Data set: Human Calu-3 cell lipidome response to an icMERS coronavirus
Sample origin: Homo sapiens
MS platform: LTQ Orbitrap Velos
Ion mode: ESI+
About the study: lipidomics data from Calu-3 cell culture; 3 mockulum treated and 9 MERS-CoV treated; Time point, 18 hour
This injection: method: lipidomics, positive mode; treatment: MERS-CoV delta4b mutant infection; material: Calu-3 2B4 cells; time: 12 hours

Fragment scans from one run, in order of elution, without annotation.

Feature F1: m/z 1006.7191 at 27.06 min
<peaks>
  277.1378(1000)
  291.1931(729)
  641.4747(681)
  295.2151(511)
  645.7584(381)
  351.3082(359)
  989.7678(317)
  988.7338(281)
  627.5850(273)
  535.4330(268)
  333.2822(238)
  515.3951(232)
  347.2863(211)
  259.0784(204)
</peaks>

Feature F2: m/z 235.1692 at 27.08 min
<peaks>
  217.1798(1000)
  179.0779(491)
  193.0364(346)
  217.9734(204)
  175.0485(149)
  137.0893(144)
  177.1581(137)
  207.1828(136)
  191.1880(121)
  161.0381(82)
  129.0409(77)
  135.1804(74)
  131.0802(72)
  109.1067(70)
</peaks>

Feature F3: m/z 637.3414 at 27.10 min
<peaks>
  637.3423(1000)
  353.1879(996)
  581.2841(952)
  525.2225(232)
  165.0312(136)
  297.1253(118)
  581.2043(83)
  241.0627(78)
  525.1547(47)
  393.0860(31)
  239.0835(25)
  229.0991(22)
  337.0241(19)
  469.1565(15)
</peaks>

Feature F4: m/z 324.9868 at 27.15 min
<peaks>
  324.9864(1000)
  212.1069(12)
  123.1169(12)
  109.1012(11)
  95.0852(9)
  309.9622(8)
  129.0909(6)
  151.1483(6)
  307.3010(6)
  137.1329(6)
  265.9875(5)
  157.1228(5)
  97.1007(5)
</peaks>

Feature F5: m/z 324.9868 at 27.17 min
<peaks>
  307.2587(1000)
  289.3247(186)
  123.1332(118)
  136.9962(85)
  306.3438(62)
  269.1799(61)
  181.0948(61)
  267.2924(61)
  308.3049(58)
  241.2191(54)
  138.9425(50)
  163.1694(47)
  191.2463(46)
  111.1060(44)
</peaks>

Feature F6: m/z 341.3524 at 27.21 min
<peaks>
  324.9865(1000)
  128.9536(713)
  325.9862(373)
  234.9184(295)
  271.2829(139)
  313.3281(96)
  209.0780(93)
  163.0866(80)
  216.7990(73)
  226.9665(71)
  172.9096(71)
  279.0755(66)
  280.0485(64)
</peaks>

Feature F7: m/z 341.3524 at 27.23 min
<peaks>
  325.1034(1000)
  323.2964(539)
  326.0202(245)
  271.3185(204)
  281.2483(203)
  253.1870(202)
  313.3913(175)
  295.2971(137)
  299.0695(124)
  269.9817(116)
  283.2964(98)
  282.1441(76)
  241.1956(75)
  287.2672(72)
</peaks>

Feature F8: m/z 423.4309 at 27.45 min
<peaks>
  140.0601(1000)
  405.4036(532)
  406.4440(162)
  415.1190(90)
  141.1430(89)
  387.4120(60)
  350.3940(42)
  301.3737(37)
  377.3752(36)
  365.3503(36)
  307.2528(35)
  379.3681(34)
  367.4549(34)
  123.1036(24)
</peaks>

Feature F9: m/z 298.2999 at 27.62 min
<peaks>
  281.2395(1000)
  263.2353(485)
  280.2395(184)
  261.2591(68)
  214.2210(28)
  171.1112(27)
  180.1262(26)
  228.2173(26)
  164.1696(25)
  242.2636(25)
  199.1737(24)
  282.1809(22)
  111.1157(22)
  178.1655(21)
</peaks>

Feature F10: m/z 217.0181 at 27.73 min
<peaks>
  199.0633(1000)
  173.0962(690)
  155.0690(630)
  157.0988(526)
  175.1127(159)
  189.1760(112)
  157.9803(97)
  111.0781(80)
  161.0490(67)
  94.9759(66)
  89.0546(56)
  118.9493(43)
  172.1464(43)
  133.1030(42)
</peaks>

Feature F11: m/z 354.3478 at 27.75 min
<peaks>
  336.3559(1000)
  326.3790(641)
  103.0098(513)
  337.3256(492)
  175.1481(249)
  295.3195(185)
  269.0060(140)
  318.3596(131)
  267.2185(127)
  194.2109(76)
  296.1921(74)
  294.2683(67)
  308.7808(61)
  312.2725(61)
</peaks>

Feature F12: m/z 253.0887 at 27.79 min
<peaks>
  235.1379(1000)
  211.0602(533)
  195.0190(286)
  193.0600(212)
  207.2083(179)
  217.1863(124)
  123.0719(119)
  151.1212(99)
  169.0781(98)
  236.2319(65)
  111.0979(63)
  218.2268(62)
  196.1943(56)
  177.1248(55)
</peaks>

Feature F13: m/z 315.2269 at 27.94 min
<peaks>
  315.2269(1000)
  297.3346(344)
  296.3312(169)
  117.0698(17)
  97.1011(8)
  257.8886(8)
  111.1172(7)
</peaks>

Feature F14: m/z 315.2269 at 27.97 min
<peaks>
  297.3079(1000)
  296.3341(186)
  116.9824(41)
  298.1593(36)
  269.2076(28)
  273.0962(24)
  283.2775(20)
  203.1143(18)
  189.1338(17)
  187.0483(17)
  217.1652(16)
  259.2682(15)
  195.1230(15)
  163.1327(15)
</peaks>

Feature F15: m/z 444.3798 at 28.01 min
<peaks>
  426.3929(1000)
  429.1677(902)
  427.3851(720)
  311.3622(282)
  384.2741(202)
  309.2282(194)
  382.3962(186)
  388.2995(173)
  387.2908(150)
  428.4017(149)
  359.9287(132)
  314.1523(132)
  385.2671(130)
  307.3366(128)
</peaks>

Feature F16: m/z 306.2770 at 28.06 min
<peaks>
  289.1414(1000)
  288.2773(971)
  219.1063(201)
  271.2028(133)
  289.8591(114)
  265.3156(113)
  248.1125(102)
  133.0815(97)
  135.0523(89)
  222.2651(88)
  126.8335(84)
  109.1182(82)
  278.9650(82)
  168.1032(80)
</peaks>

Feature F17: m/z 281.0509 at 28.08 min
<peaks>
  264.2300(1000)
  263.2568(948)
  246.1810(398)
  245.2292(179)
  221.1358(115)
  179.2059(95)
  109.0813(87)
  123.0688(75)
  166.1839(70)
  150.0702(70)
  235.2542(52)
  97.0879(52)
  95.0996(51)
  249.0850(50)
</peaks>

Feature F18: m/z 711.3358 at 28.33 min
<peaks>
  653.5434(1000)
  652.8939(177)
  369.3092(159)
  693.5357(156)
  694.4954(102)
  651.6977(80)
  655.1015(73)
  667.2585(68)
  692.6964(67)
  629.3794(66)
  582.7336(65)
  613.0813(64)
  626.2919(62)
  520.3571(53)
</peaks>

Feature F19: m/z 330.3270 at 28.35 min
<peaks>
  313.2927(1000)
  330.3290(501)
  312.3781(371)
  270.2303(113)
  255.0242(73)
  229.1567(67)
  253.0786(51)
  247.2389(35)
  273.2525(35)
  191.2315(33)
  285.3572(32)
  287.9949(30)
  245.2402(26)
  314.2272(26)
</peaks>

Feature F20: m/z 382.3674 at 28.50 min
<peaks>
  354.3802(1000)
  382.3720(884)
  355.3914(113)
  364.2823(73)
  365.3649(43)
  322.0679(15)
  323.2824(11)
  347.4109(11)
</peaks>

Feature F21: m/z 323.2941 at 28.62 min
<peaks>
  123.1169(1000)
  109.1010(899)
  323.2909(779)
  95.0853(687)
  137.1325(648)
  151.1481(641)
  113.0597(597)
  305.2837(395)
  165.1639(347)
  155.1070(333)
  97.1010(322)
  137.0968(250)
  183.1383(249)
  277.2884(244)
</peaks>

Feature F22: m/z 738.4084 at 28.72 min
<peaks>
  738.4080(1000)
  548.2734(198)
  213.1251(121)
  191.1427(17)
  530.2598(8)
  184.0734(7)
</peaks>

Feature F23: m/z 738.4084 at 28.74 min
<peaks>
  548.2833(1000)
  549.2930(196)
  720.4088(146)
  530.2539(75)
  213.0442(61)
  681.3760(28)
  721.4648(26)
  695.4164(25)
  677.7124(23)
  680.4772(20)
  679.5771(19)
  640.5339(18)
  651.4730(18)
  678.5541(18)
</peaks>

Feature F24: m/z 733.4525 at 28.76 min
<peaks>
  716.5403(1000)
  183.9733(728)
  715.4027(425)
  648.2943(392)
  697.6520(283)
  649.4453(271)
  703.2242(248)
  651.3427(245)
  698.6465(223)
  714.4102(194)
  454.4744(188)
  508.2722(178)
  185.0768(175)
  497.2469(166)
</peaks>

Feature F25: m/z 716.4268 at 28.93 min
<peaks>
  207.0413(1000)
  410.2082(984)
  548.1720(631)
  660.4093(545)
  699.4828(399)
  604.4813(251)
  191.0710(158)
  631.1455(124)
  698.6672(121)
  546.6408(117)
  151.0294(110)
  659.4721(108)
  508.3735(85)
  179.1501(71)
</peaks>

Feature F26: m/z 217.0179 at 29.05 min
<peaks>
  155.0659(1000)
  173.0700(778)
  199.0861(758)
  157.0701(607)
  111.0386(104)
  157.9852(83)
  128.9792(69)
  115.0423(60)
  107.0151(57)
  176.1503(55)
  119.0578(46)
  132.8321(40)
  199.9562(39)
  174.1302(39)
</peaks>

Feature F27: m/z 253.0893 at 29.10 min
<peaks>
  235.2247(1000)
  211.1001(470)
  193.0154(262)
  195.1979(254)
  217.2446(198)
  151.1034(148)
  197.1771(141)
  179.1902(124)
  236.2327(119)
  138.1842(107)
  218.1289(107)
  111.1088(97)
  196.2143(96)
  123.0537(95)
</peaks>

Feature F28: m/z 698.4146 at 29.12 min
<peaks>
  642.4521(1000)
  508.3727(559)
  681.4010(399)
  680.4927(370)
  600.5753(337)
  452.3304(266)
  663.6462(199)
  586.3833(196)
  613.8766(117)
  653.5338(112)
  643.3663(111)
  640.5055(97)
  637.7067(91)
  283.2408(90)
</peaks>

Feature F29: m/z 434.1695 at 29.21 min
<peaks>
  237.0792(1000)
  98.9839(221)
  163.0601(122)
  128.9534(55)
  210.9487(45)
  109.1007(29)
  296.1176(28)
  216.1833(27)
  327.9283(26)
  104.9605(25)
  97.9381(24)
  126.1175(24)
  188.1464(22)
</peaks>

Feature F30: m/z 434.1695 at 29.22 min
<peaks>
  385.0844(1000)
  417.0068(506)
  237.1144(394)
  322.9561(124)
  320.9999(40)
  324.9578(35)
  388.4683(24)
  425.4117(24)
  346.0258(21)
  322.0297(21)
  324.3578(19)
  363.0578(18)
  383.9121(18)
  350.0425(17)
</peaks>

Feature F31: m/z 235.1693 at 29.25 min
<peaks>
  217.2360(1000)
  193.0764(759)
  179.1156(679)
  175.1705(352)
  128.9312(201)
  109.1044(157)
  165.0509(154)
  207.1956(122)
  161.1226(110)
  134.9789(97)
  176.1754(94)
  147.1425(94)
  123.1278(85)
  118.9422(72)
</peaks>

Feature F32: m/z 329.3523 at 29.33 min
<peaks>
  98.9839(1000)
  301.3296(270)
  311.3128(253)
  128.9536(199)
  195.0360(195)
  226.8855(132)
  209.0984(125)
  255.1189(122)
  274.1272(90)
  251.7325(82)
  299.3147(81)
  207.1465(73)
  216.0506(70)
  114.0428(69)
</peaks>

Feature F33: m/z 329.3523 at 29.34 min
<peaks>
  301.3776(1000)
  253.0298(932)
  311.3792(800)
  251.1018(408)
  273.3062(290)
  312.3883(289)
  175.0623(242)
  269.2005(151)
  245.2490(141)
  293.3453(133)
  197.1638(120)
  189.2065(106)
  270.1661(102)
  255.1607(99)
</peaks>

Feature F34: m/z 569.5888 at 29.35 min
<peaks>
  285.2981(1000)
  284.2945(544)
  286.3013(521)
  128.9534(54)
  164.9198(47)
  256.0288(30)
  198.1343(28)
  108.0631(28)
  287.9575(26)
  329.9564(26)
  353.0073(26)
  225.9691(26)
  404.3905(26)
  182.1249(25)
</peaks>

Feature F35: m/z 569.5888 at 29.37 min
<peaks>
  285.2462(1000)
  286.2545(521)
  284.2495(513)
  551.5156(32)
  552.4528(13)
  511.5474(10)
</peaks>

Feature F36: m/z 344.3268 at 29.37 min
<peaks>
  201.1273(1000)
  173.0959(160)
  219.1382(64)
  177.0910(28)
  296.3311(18)
  215.1423(14)
  203.1430(13)
  191.8362(11)
</peaks>

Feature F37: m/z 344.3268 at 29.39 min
<peaks>
  201.1202(1000)
  326.3716(250)
  327.2791(146)
  219.1100(71)
  173.1399(61)
  298.3216(29)
  149.0369(23)
  259.0654(21)
  329.1997(20)
  299.2438(19)
  285.1791(16)
  273.0396(16)
  277.2832(16)
  274.1774(15)
</peaks>

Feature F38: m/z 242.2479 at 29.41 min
<peaks>
  224.2547(1000)
  225.2276(922)
  200.1990(287)
  206.1917(199)
  135.1364(137)
  185.1202(132)
  195.1695(129)
  198.1795(116)
  168.1986(114)
  197.1706(97)
  184.1250(94)
  207.2045(94)
  215.1656(84)
  141.0386(81)
</peaks>

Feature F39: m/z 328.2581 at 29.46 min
<peaks>
  328.2586(1000)
  300.3260(135)
  310.3098(70)
  298.3112(21)
  282.3164(9)
  226.8873(7)
  97.1011(6)
  111.1164(5)
</peaks>

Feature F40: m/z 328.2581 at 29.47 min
<peaks>
  300.3133(1000)
  328.2628(919)
  310.2983(447)
  311.2574(80)
  252.9571(74)
  250.9572(56)
  273.2190(39)
  298.3737(37)
  268.1911(31)
  252.0303(26)
  292.2288(22)
  293.1720(21)
  267.1935(20)
  270.1333(17)
</peaks>

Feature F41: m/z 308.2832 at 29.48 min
<peaks>
  291.2680(1000)
  266.9892(479)
  273.2540(469)
  290.1740(452)
  141.9363(295)
</peaks>

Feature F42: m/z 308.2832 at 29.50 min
<peaks>
  290.1589(1000)
  291.2327(933)
  273.2026(342)
  267.0005(268)
  224.0774(199)
  252.2470(158)
  248.2061(157)
  223.1129(153)
  165.1274(134)
  276.1896(120)
  166.1448(109)
  266.1418(98)
  264.2634(98)
  170.0648(93)
</peaks>

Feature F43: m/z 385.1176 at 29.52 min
<peaks>
  163.0604(1000)
  281.0511(272)
  299.0613(220)
  149.0446(182)
  181.0711(138)
  366.3718(101)
  324.3255(74)
  297.0435(68)
  128.9530(56)
  356.3779(50)
  322.2413(45)
  145.9146(36)
  210.2482(35)
  367.3690(34)
</peaks>

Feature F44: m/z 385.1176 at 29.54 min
<peaks>
  162.9397(1000)
  367.3614(330)
  181.0083(136)
  281.0619(92)
  255.2193(81)
  325.3252(76)
  237.1266(66)
  329.1854(62)
  342.1559(58)
  368.3134(47)
  259.1295(43)
  338.3118(42)
  300.1896(37)
  187.1109(35)
</peaks>

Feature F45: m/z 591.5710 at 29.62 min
<peaks>
  307.3348(1000)
  574.4916(876)
  573.5316(845)
  306.3290(599)
  531.5485(455)
  507.1936(232)
  506.3448(195)
  547.0510(176)
  575.5894(160)
  461.5139(160)
  389.6562(121)
  547.8336(112)
  284.3039(106)
  510.1473(104)
</peaks>

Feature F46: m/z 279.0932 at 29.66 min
<peaks>
  205.0261(1000)
  261.2114(926)
  149.0132(268)
  262.2107(165)
  166.8792(90)
  221.1335(82)
  191.1395(81)
  243.2408(70)
  163.0465(69)
  165.1101(68)
  223.1686(65)
  233.2686(65)
  179.1268(64)
  244.1854(52)
</peaks>

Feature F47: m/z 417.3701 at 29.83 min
<peaks>
  417.3662(1000)
  399.3040(143)
  361.2090(79)
  400.3209(62)
  333.0429(53)
  362.1958(44)
  358.6765(34)
  359.3640(34)
  374.2110(34)
  375.2022(30)
  331.9625(29)
  151.0835(28)
  357.3416(28)
  371.3503(28)
</peaks>

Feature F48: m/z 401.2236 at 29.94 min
<peaks>
  345.2070(1000)
  383.4002(313)
  346.1767(94)
  355.4029(72)
  365.3863(69)
  384.3457(63)
  134.9440(30)
  233.0553(30)
  111.0437(28)
  393.2403(23)
  311.3683(23)
  301.2624(22)
  297.2710(20)
  193.0502(20)
</peaks>

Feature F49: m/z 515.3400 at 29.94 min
<peaks>
  459.2653(1000)
  441.2549(596)
  403.2031(466)
  347.1406(245)
  385.1915(156)
  291.0768(71)
  128.9544(62)
  120.1232(56)
  394.2423(53)
  441.3425(51)
</peaks>

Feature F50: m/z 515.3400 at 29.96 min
<peaks>
  459.3072(1000)
  497.3297(235)
  441.3822(201)
  498.3195(84)
  457.0927(51)
  479.5776(38)
  471.9980(32)
  460.2892(30)
  455.3552(30)
  327.0455(24)
  205.0576(22)
  383.2285(21)
  377.4270(19)
  429.8233(18)
</peaks>

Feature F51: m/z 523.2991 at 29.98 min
<peaks>
  401.1828(1000)
  325.1564(481)
  116.9498(144)
  505.3527(119)
  221.0251(107)
  193.0346(89)
  309.1481(75)
  445.3073(41)
  506.4634(27)
  463.3128(26)
  323.1532(25)
  233.1149(23)
  311.2748(20)
  247.1364(19)
</peaks>

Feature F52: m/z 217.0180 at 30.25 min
<peaks>
  199.1041(1000)
  155.0020(791)
  173.0113(684)
  156.9387(407)
  110.9883(103)
  161.0581(90)
  175.9905(86)
  189.0647(72)
  130.9925(71)
  157.9423(66)
  129.0125(53)
  143.9745(39)
  134.9548(37)
  181.0576(36)
</peaks>

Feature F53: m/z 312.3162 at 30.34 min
<peaks>
  295.3156(1000)
  277.2936(429)
  294.3123(84)
  275.3267(43)
  276.3289(35)
  214.2402(24)
  164.1327(22)
  242.2762(21)
  228.1752(21)
  227.2650(20)
  199.2359(20)
  185.1805(19)
  151.1973(16)
  253.2627(15)
</peaks>

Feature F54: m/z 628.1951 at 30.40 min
<peaks>
  371.1288(1000)
  341.3754(603)
  223.0958(566)
  593.0581(546)
  610.9108(473)
  611.6254(429)
  568.1665(344)
  610.0997(299)
  445.1752(249)
  570.5189(198)
  355.1948(160)
  541.7546(159)
  389.1491(155)
  576.5115(151)
</peaks>

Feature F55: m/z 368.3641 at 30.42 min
<peaks>
  340.3703(1000)
  350.3175(299)
  351.2326(94)
  341.3682(73)
  295.3167(42)
  284.1962(41)
  327.1868(40)
  332.4109(37)
  286.9868(31)
  326.2298(26)
  211.1044(26)
  291.3074(20)
  267.1870(19)
  290.2794(18)
</peaks>

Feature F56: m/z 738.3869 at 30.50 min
<peaks>
  695.4346(1000)
  548.3848(393)
  720.6624(168)
  694.1504(78)
  549.4283(59)
  375.3499(55)
  654.3205(53)
  721.6826(52)
  640.5327(45)
  622.3556(44)
  405.4364(41)
  539.6973(39)
  720.0523(35)
  464.5142(34)
</peaks>

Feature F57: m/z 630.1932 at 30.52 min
<peaks>
  612.6924(1000)
  595.2072(515)
  611.5296(442)
  613.5911(438)
  545.5837(320)
  373.1736(283)
  569.3806(256)
  567.6254(237)
  543.5206(215)
  587.1288(215)
  525.4944(209)
  527.3873(174)
  518.6673(169)
  572.3130(166)
</peaks>

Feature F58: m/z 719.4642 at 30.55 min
<peaks>
  191.1428(1000)
  192.1463(680)
  184.0732(549)
  719.4579(392)
  193.1501(114)
  504.2895(73)
  706.1500(70)
  157.1160(68)
  228.9452(67)
  372.6829(58)
  120.0498(57)
  266.2201(55)
  702.5576(55)
  167.7919(54)
</peaks>

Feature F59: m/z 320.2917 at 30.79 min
<peaks>
  320.2964(1000)
  302.3492(117)
  303.3288(102)
  260.2545(38)
  236.2065(31)
  277.1492(22)
  274.3355(18)
  264.1451(17)
  278.2197(14)
  113.1221(13)
  232.9409(12)
  263.1779(11)
  229.2760(11)
  293.2729(10)
</peaks>

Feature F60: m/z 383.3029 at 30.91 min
<peaks>
  323.2364(1000)
  365.3044(822)
  355.4025(285)
  324.3566(138)
  341.2852(121)
  366.4059(119)
  347.4043(82)
  339.3615(65)
  122.9484(56)
  317.3182(55)
  228.2666(54)
  193.1378(46)
  267.1546(45)
  121.0241(43)
</peaks>

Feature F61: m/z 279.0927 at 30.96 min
<peaks>
  205.0833(1000)
  261.1815(851)
  148.9880(294)
  262.2656(144)
  243.2555(125)
  166.9999(118)
  179.2251(90)
  219.0483(87)
  233.2190(59)
  123.0853(57)
  165.1796(51)
  237.2234(50)
  127.0105(48)
  223.1617(45)
</peaks>

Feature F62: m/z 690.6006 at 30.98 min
<peaks>
  630.5323(1000)
  673.6774(581)
  385.3556(413)
  672.7681(368)
  184.0117(347)
  631.5571(326)
  635.5645(208)
  406.4175(185)
  572.7781(184)
  672.0782(183)
  603.6466(180)
  330.3219(175)
  616.5509(173)
  405.4163(149)
</peaks>

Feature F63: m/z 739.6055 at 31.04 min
<peaks>
  681.5719(1000)
  723.5654(715)
  682.7557(353)
  680.5213(341)
  704.5950(302)
  599.6602(262)
  677.6945(242)
  695.6646(232)
  705.3626(201)
  722.6354(187)
  459.2178(160)
  669.7512(148)
  656.2911(145)
  412.2955(126)
</peaks>

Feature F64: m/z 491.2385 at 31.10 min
<peaks>
  473.4637(1000)
  431.5081(605)
  206.9573(334)
  489.3227(296)
  435.4137(203)
  455.4572(102)
  403.3232(96)
  472.4666(76)
  474.4643(76)
  432.3868(66)
  433.4955(61)
  419.4264(59)
  459.6740(54)
  415.5042(53)
</peaks>

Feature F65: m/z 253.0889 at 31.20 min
<peaks>
  235.1855(1000)
  211.0762(495)
  195.1268(358)
  193.0432(286)
  217.2230(226)
  169.1224(161)
  58.9087(124)
  196.1864(118)
  236.2175(116)
  97.1317(96)
  178.8830(91)
  177.0428(78)
  109.1089(71)
  175.0455(64)
</peaks>

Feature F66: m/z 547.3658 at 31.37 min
<peaks>
  529.5624(1000)
  530.4763(616)
  487.4240(273)
  489.4343(169)
  164.8571(147)
  459.4839(135)
  503.4974(103)
  505.4136(83)
  237.1313(82)
  512.3281(77)
  263.0587(77)
  528.5779(75)
  515.4526(75)
  373.3087(74)
</peaks>

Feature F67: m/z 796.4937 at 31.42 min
<peaks>
  737.5774(1000)
  738.6379(735)
  513.2545(634)
  491.3065(345)
  779.6344(220)
  780.5692(213)
  739.6250(120)
  635.6258(84)
  754.6091(82)
  183.9660(74)
  674.4884(74)
  492.3052(68)
  614.1110(65)
  383.2238(56)
</peaks>

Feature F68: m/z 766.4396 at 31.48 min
<peaks>
  766.4390(1000)
  548.2736(195)
  330.1061(136)
  370.1737(90)
  184.0731(82)
  219.1744(56)
  152.0069(46)
  588.3402(30)
  201.0863(16)
  707.4990(15)
  241.1574(15)
  235.0541(11)
  113.8462(10)
  694.8101(9)
</peaks>

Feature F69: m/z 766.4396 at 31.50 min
<peaks>
  548.2860(1000)
  707.4564(559)
  330.1786(360)
  748.7604(262)
  749.6707(160)
  370.2701(150)
  588.3591(128)
  549.5453(95)
  625.4585(77)
  668.5855(56)
  184.0569(52)
  241.2353(50)
  708.4825(46)
  371.3217(42)
</peaks>

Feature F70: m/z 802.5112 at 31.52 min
<peaks>
  603.7015(1000)
  784.6866(505)
  743.5342(375)
  785.6251(294)
  717.5435(283)
  184.0417(282)
  522.4984(163)
  617.4929(146)
  715.5267(124)
  632.4147(116)
  557.4742(114)
  726.6089(103)
  742.7510(86)
  485.0679(82)
</peaks>

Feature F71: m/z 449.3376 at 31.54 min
<peaks>
  431.3841(1000)
  389.2462(190)
  432.4324(131)
  391.3267(130)
  393.1595(125)
  413.3723(122)
  408.3260(67)
  336.7275(63)
  433.1600(61)
  329.2910(59)
  153.0870(57)
  363.7520(49)
  283.9425(47)
  417.3852(44)
</peaks>

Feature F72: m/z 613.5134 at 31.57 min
<peaks>
  595.5469(1000)
  529.2599(960)
  306.9747(771)
  596.5823(733)
  358.1911(655)
  329.1025(630)
  555.6360(596)
  357.2153(484)
  515.4713(366)
  419.5104(297)
  327.9849(285)
  355.0403(285)
  527.3484(258)
  467.5498(223)
</peaks>

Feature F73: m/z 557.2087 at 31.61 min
<peaks>
  540.2513(1000)
  539.5963(484)
  183.2281(244)
  340.0062(223)
  472.2504(164)
  538.2880(82)
  499.1858(32)
  521.5974(26)
  200.1829(25)
  541.0987(22)
  497.2739(20)
  514.5767(20)
  375.4092(19)
  475.4745(19)
</peaks>

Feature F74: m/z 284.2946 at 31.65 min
<peaks>
  284.2904(1000)
  267.2221(287)
  249.2708(124)
  266.3248(64)
  157.0964(18)
  248.2500(17)
  138.9911(11)
  224.1959(10)
  247.2189(10)
  226.1886(9)
  239.1274(8)
  268.0121(8)
  228.1638(8)
  111.1008(7)
</peaks>

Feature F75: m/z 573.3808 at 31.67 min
<peaks>
  555.6135(1000)
  515.4511(656)
  379.3721(413)
  489.2477(386)
  499.4881(327)
  556.4768(325)
  286.3126(293)
  538.5740(291)
  513.3764(289)
  529.6001(288)
  473.5189(275)
  514.3429(260)
  488.2135(247)
  537.3488(241)
</peaks>

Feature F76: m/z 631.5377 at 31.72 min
<peaks>
  519.4857(1000)
  520.3994(254)
  476.4485(218)
  614.5656(66)
  613.4388(61)
  477.5675(58)
  518.5823(56)
  364.3257(53)
  347.2119(34)
  487.4987(29)
  575.5034(26)
  502.5064(25)
  334.2465(25)
  547.0429(23)
</peaks>

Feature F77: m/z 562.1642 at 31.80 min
<peaks>
  517.3765(1000)
  361.2859(775)
  544.5417(725)
  516.3199(322)
  543.5268(322)
  362.2662(243)
  476.9987(208)
  421.4099(141)
  502.3942(111)
  526.4353(103)
  504.4763(90)
  545.5045(89)
  518.6095(86)
  474.8367(70)
</peaks>

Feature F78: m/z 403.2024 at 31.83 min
<peaks>
  347.1350(1000)
  385.3705(160)
  348.1896(86)
  329.1705(72)
  386.2687(40)
  346.1777(33)
  291.1613(28)
  321.1243(24)
  284.2416(21)
  359.2367(21)
  384.6720(18)
  345.2328(17)
  367.3196(15)
  197.0817(14)
</peaks>

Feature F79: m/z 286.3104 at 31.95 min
<peaks>
  268.2447(1000)
  269.2875(595)
  177.0151(209)
  244.1935(171)
  227.0092(151)
  226.2168(91)
  251.1897(86)
  191.0069(83)
  222.8413(83)
  187.0497(80)
  171.0893(60)
  87.0667(58)
  104.9463(55)
  270.1943(45)
</peaks>

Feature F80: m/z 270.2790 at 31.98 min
<peaks>
  252.2646(1000)
  253.2512(694)
  206.9984(438)
  234.2589(201)
  212.2474(134)
  254.1177(114)
  197.1298(82)
  200.0179(75)
  228.1953(73)
  130.1413(66)
  227.2797(65)
  139.0479(62)
  185.1689(58)
  125.1027(51)
</peaks>

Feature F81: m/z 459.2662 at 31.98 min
<peaks>
  403.2037(1000)
  347.1405(430)
  128.9533(74)
  459.2693(70)
  291.0800(54)
  416.9039(44)
  354.1630(38)
  254.2642(34)
  258.7928(33)
  106.0579(33)
  391.2905(32)
  245.3115(32)
</peaks>

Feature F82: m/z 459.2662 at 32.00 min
<peaks>
  403.2999(1000)
  441.3291(305)
  442.3097(149)
  375.0102(62)
  235.1470(53)
  415.3194(42)
  339.3313(38)
  399.3488(34)
  401.3734(34)
  360.3243(29)
  423.3652(28)
  251.2723(26)
  413.6560(25)
  385.3718(24)
</peaks>

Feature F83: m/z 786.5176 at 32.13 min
<peaks>
  184.0963(1000)
  768.6028(575)
  601.6230(548)
  769.4982(470)
  433.4774(461)
  701.7711(382)
  745.4813(302)
  688.5488(229)
  701.1490(177)
  727.9363(173)
  755.7797(155)
  742.3013(153)
  602.3630(153)
  723.2698(149)
</peaks>

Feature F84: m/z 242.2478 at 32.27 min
<peaks>
  224.1803(1000)
  225.1553(808)
  200.1161(221)
  169.1570(215)
  225.9781(211)
  182.1294(210)
  185.9947(171)
  168.0434(150)
  197.1665(139)
  125.0142(118)
  184.1003(113)
  155.1616(111)
  181.1526(105)
  154.0329(96)
</peaks>

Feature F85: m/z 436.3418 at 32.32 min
<peaks>
  149.0234(1000)
  436.3469(556)
  167.0343(215)
  128.9535(185)
  98.9835(142)
  247.0723(76)
  405.9131(65)
  274.8146(63)
  318.1832(62)
  170.1061(62)
  306.3304(60)
  372.7241(58)
  202.1046(57)
  207.9017(52)
</peaks>

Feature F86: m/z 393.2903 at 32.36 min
<peaks>
  281.1244(1000)
  148.9876(820)
  280.1698(776)
  149.9428(736)
  150.9674(527)
  375.4173(514)
  113.0460(344)
  114.1107(224)
  263.2364(201)
  167.0496(192)
  376.3408(191)
  71.1029(167)
  335.3728(164)
  168.0320(161)
</peaks>

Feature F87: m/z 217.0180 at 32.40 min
<peaks>
  199.0793(1000)
  173.0000(971)
  155.0141(804)
  157.0883(444)
  175.1781(125)
  110.9747(104)
  200.1082(89)
  157.9838(71)
  189.2113(58)
  133.0854(56)
  83.0862(55)
  129.9946(44)
  143.0246(40)
  161.0108(39)
</peaks>

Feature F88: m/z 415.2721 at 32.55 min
<peaks>
  415.2717(1000)
  302.1442(387)
  301.1407(193)
  303.1466(172)
  189.0154(63)
  171.0050(42)
  190.0191(39)
  172.0085(28)
  191.0201(14)
  194.0756(8)
  231.7805(8)
  353.0611(7)
  110.9714(7)
  190.8200(7)
</peaks>

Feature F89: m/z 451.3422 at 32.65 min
<peaks>
  433.4575(1000)
  391.3878(148)
  415.6503(142)
  407.1169(120)
  434.4566(107)
  395.3164(87)
  392.2792(83)
  366.0562(71)
  333.3464(54)
  367.0367(48)
  429.8361(48)
  393.1948(47)
  443.0249(47)
  135.0481(46)
</peaks>

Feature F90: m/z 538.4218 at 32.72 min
<peaks>
  521.3018(1000)
  520.5329(728)
  167.9413(568)
  505.1012(339)
  478.5137(176)
  479.5802(162)
  283.1679(156)
  495.4332(156)
  477.5002(141)
  496.7281(137)
  522.2939(95)
  503.4806(92)
  281.0889(88)
  506.3376(84)
</peaks>

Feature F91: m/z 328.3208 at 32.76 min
<peaks>
  310.2903(1000)
  298.2875(849)
  311.1859(202)
  252.9998(201)
  251.0205(188)
  198.1183(110)
  299.3595(104)
  72.0609(94)
  270.3299(85)
  268.3228(71)
  254.3115(69)
  226.1504(68)
  212.1971(59)
  174.9782(50)
</peaks>
